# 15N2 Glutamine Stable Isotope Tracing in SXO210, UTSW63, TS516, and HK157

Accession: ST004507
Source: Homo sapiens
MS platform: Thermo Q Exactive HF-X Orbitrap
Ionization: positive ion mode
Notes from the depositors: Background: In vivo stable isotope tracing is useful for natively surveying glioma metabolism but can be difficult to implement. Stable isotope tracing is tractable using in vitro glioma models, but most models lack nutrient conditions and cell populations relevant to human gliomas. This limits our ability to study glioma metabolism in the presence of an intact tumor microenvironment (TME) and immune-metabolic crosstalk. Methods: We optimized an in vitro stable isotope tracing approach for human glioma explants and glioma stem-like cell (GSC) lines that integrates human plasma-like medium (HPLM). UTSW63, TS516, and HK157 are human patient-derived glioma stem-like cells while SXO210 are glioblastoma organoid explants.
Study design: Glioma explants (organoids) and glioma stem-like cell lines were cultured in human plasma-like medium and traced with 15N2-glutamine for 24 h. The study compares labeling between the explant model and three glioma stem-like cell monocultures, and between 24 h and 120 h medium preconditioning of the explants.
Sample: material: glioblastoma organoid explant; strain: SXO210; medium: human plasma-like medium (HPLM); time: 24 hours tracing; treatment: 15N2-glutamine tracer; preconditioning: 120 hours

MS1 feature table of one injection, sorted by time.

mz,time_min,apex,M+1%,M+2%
212.102,10.88,8.8e4,-,-
80.948,10.88,4.4e4,-,-
304.299,10.90,5.7e4,-,-
144.927,10.92,2.7e5,-,-
104.992,10.92,6.6e4,-,-
322.909,10.92,4.9e4,-,-
158.922,10.92,4.9e4,-,-
400.887,10.92,3.8e4,-,-
212.088,10.93,6.8e4,-,-
198.185,10.93,3.5e4,-,-
242.945,10.93,3.4e4,-,-
118.084,10.95,5.5e4,-,-
74.097,10.97,9.1e5,-,-
403.178,10.97,7.8e4,-,-
102.034,10.97,3.8e4,-,-
131.118,10.97,3.3e4,-,-
115.095,11.05,3.2e4,-,-
146.980,11.07,3.6e5,-,-
189.160,11.07,2.6e5,8,-
338.884,11.07,7.8e4,-,-
149.071,11.07,7.2e4,-,-
131.047,11.07,5.3e4,-,-
248.953,11.07,5.2e4,-,-
333.168,11.07,4.7e4,-,-
220.925,11.07,4.5e4,-,-
137.074,11.07,3.7e4,-,-
127.087,11.07,3.3e4,-,-
260.906,11.07,3.2e4,-,-
421.172,11.09,5.1e4,-,-
195.123,11.09,4.7e4,-,-
74.061,11.11,3.8e4,-,-
118.123,11.13,1.0e6,-,-
73.028,11.13,4.3e4,-,-
164.930,11.13,3.3e4,-,-
98.071,11.15,1.1e5,-,-
96.922,11.15,3.6e4,-,-
122.072,11.15,3.4e4,-,-
212.089,11.17,8.8e4,-,-
212.100,11.19,1.2e5,-,-
100.076,11.21,8.3e4,-,-
275.978,11.23,3.8e4,-,-
238.128,11.23,3.3e4,-,-
138.067,11.23,3.2e4,-,-
458.346,11.25,1.3e5,26,-
502.373,11.25,1.0e5,28,-
414.320,11.25,9.7e4,-,-
546.398,11.25,9.1e4,33,-
590.424,11.25,5.3e4,-,-
116.071,11.27,1.3e6,2,1
149.023,11.27,5.2e5,-,-
122.107,11.27,7.5e4,-,-
180.904,11.27,3.3e4,-,-
74.097,11.29,1.3e6,-,-
104.071,11.29,1.2e6,-,-
124.087,11.29,4.1e5,4,4
115.086,11.29,1.4e5,-,-
122.084,11.29,1.2e5,-,-
212.100,11.29,1.0e5,-,-
70.065,11.29,9.5e4,-,-
225.207,11.30,7.5e4,-,-
227.060,11.30,5.7e4,-,-
212.153,11.32,4.0e4,-,-
133.080,11.34,1.2e5,-,-
149.070,11.34,8.7e4,-,-
126.022,11.34,8.2e4,-,-
131.047,11.34,5.9e4,-,-
212.089,11.34,4.8e4,-,-
349.017,11.34,3.9e4,-,-
148.060,11.36,8.3e4,-,-
403.183,11.38,4.2e4,-,-
124.087,11.46,2.4e5,-,-
242.945,11.54,3.2e4,-,-
133.080,11.56,2.6e5,-,-
162.112,11.56,2.2e5,-,-
204.123,11.56,1.2e5,-,-
149.070,11.56,1.2e5,-,-
131.047,11.56,1.2e5,-,-
148.060,11.56,9.5e4,-,-
130.050,11.56,7.3e4,-,-
405.198,11.56,6.5e4,-,-
126.022,11.56,6.4e4,-,-
134.081,11.56,5.5e4,-,-
127.050,11.56,5.5e4,-,-
168.069,11.56,5.2e4,-,-
212.089,11.56,4.9e4,-,-
85.041,11.56,4.9e4,-,-
349.017,11.56,4.8e4,-,-
189.073,11.56,3.7e4,-,-
106.086,11.58,1.2e6,-,-
104.071,11.58,1.0e6,-,-
124.087,11.58,3.2e5,-,-
146.081,11.58,5.3e4,-,-
189.134,11.58,4.7e4,-,-
236.149,11.60,3.3e4,-,-
212.089,11.74,3.5e4,-,-
403.182,11.77,3.7e4,-,-
212.098,11.79,1.1e5,-,-
161.128,11.85,4.8e4,-,-
212.103,11.85,4.2e4,-,-
194.154,11.91,4.5e4,-,-
